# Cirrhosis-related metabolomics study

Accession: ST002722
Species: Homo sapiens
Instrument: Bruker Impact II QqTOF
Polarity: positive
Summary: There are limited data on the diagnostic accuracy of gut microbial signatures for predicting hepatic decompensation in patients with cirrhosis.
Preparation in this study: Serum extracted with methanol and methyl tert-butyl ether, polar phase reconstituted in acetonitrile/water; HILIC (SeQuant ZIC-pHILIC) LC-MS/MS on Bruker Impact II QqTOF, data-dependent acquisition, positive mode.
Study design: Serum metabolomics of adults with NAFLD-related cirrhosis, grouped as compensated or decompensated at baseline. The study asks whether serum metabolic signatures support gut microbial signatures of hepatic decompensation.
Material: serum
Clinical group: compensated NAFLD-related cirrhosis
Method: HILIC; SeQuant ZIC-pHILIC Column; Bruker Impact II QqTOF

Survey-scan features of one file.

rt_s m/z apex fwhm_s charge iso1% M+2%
263 832.979 1.2e3 74 - - -
263 717.003 1.2e3 18 - - -
263 856.590 1.2e3 24 - - -
263 844.788 1.2e3 15 - - -
263 728.311 1.1e3 56 - - -
263 684.984 1.1e3 38 - - -
263 768.142 1.1e3 15 - - -
263 891.616 1.1e3 27 - - -
263 675.309 1.1e3 44 - - -
263 844.582 1.1e3 53 - - -
263 680.314 1.0e3 30 - - -
263 660.469 1.0e3 30 - - -
263 807.166 9.9e2 24 - - -
263 783.945 9.8e2 56 - - -
263 908.626 9.6e2 27 - - -
263 725.502 8.8e2 42 - - -
263 753.027 8.5e2 21 - - -
263 862.001 8.4e2 41 - - -
263 699.091 8.2e2 51 - - -
263 708.996 8.2e2 33 3 134 -
263 870.604 7.9e2 12 - - -
266 703.577 2.4e3 18 - - -
266 132.046 2.2e3 9 - - -
266 780.345 2.2e3 77 - - -
266 768.538 2.0e3 110 - - -
266 771.342 1.7e3 112 - - -
266 745.719 1.4e3 77 - - -
266 699.658 1.4e3 38 - - -
266 838.784 1.3e3 56 - - -
266 804.559 1.1e3 41 - - -
266 970.661 1.1e3 23 - - -
266 719.307 1.1e3 35 - - -
266 859.393 1.0e3 44 - - -
266 665.636 9.1e2 27 - - -
269 695.489 1.1e3 29 - - -
269 694.661 1.1e3 35 - - -
269 701.564 1.0e3 18 3 91 -
272 154.048 2.2e3 15 - - -
272 542.327 1.4e3 32 - - -
272 621.304 1.3e3 41 1 54 -
272 677.478 9.9e2 32 - - -
272 601.339 8.3e2 23 - - -
275 267.144 1.3e3 26 - - -
275 480.346 1.2e3 26 - - -
281 768.931 9.2e2 26 - - -
281 746.027 8.3e2 23 - - -
284 171.099 1.9e3 44 - - -
284 518.325 1.9e3 32 - - -
284 130.064 1.6e3 29 - - -
284 482.325 1.4e3 32 - - -
284 647.239 7.2e2 17 - - -
287 597.294 1.5e3 29 - - -
287 499.351 1.2e3 29 - - -
287 738.355 9.8e2 20 - - -
287 415.211 8.7e2 29 - - -
287 904.595 8.6e2 20 - - -
287 156.101 8.0e2 20 - - -
287 111.080 7.7e2 17 - - -
287 448.306 7.1e2 17 - - -
290 642.157 9.1e2 20 - - -
290 250.987 8.4e2 35 - - -
290 86.097 7.6e2 23 - - -
292 139.074 2.2e3 17 - - -
292 121.064 1.9e3 20 - - -
292 116.070 1.2e3 47 - - -
292 468.312 1.1e3 20 - - -
292 582.245 9.0e2 29 - - -
292 125.094 8.1e2 20 - - -
295 189.110 2.4e3 41 - - -
295 633.257 2.4e3 35 1 60 -
295 154.067 2.3e3 41 - - -
295 649.249 1.6e3 44 - - -
295 757.521 1.1e3 29 - - -
295 468.306 1.0e3 32 - - -
295 665.468 9.8e2 29 - - -
295 731.335 9.5e2 23 - - -
295 692.152 8.8e2 23 - - -
298 765.207 7.6e2 23 - - -
301 518.331 1.7e3 29 - - -
301 601.267 1.4e3 32 - - -
301 142.085 1.4e3 15 - - -
301 539.113 1.3e3 23 - - -
304 228.196 1.8e3 41 - - -
304 748.025 1.0e3 38 - - -
304 778.541 1.0e3 26 - - -
304 716.673 1.0e3 89 - - -
304 780.046 9.6e2 15 - - -
304 754.127 8.7e2 12 - - -
304 818.363 7.2e2 18 - - -
307 191.126 2.4e3 27 - - -
307 137.094 2.2e3 24 - - -
307 463.234 1.7e3 29 - - -
307 181.060 1.7e3 15 - - -
307 865.399 1.0e3 21 - - -
307 687.814 9.6e2 26 - - -
307 709.664 7.2e2 26 - - -
310 711.498 1.1e3 65 - - -
310 751.724 8.0e2 21 - - -
313 826.573 1.4e3 39 - - -
313 694.653 1.4e3 18 - - -
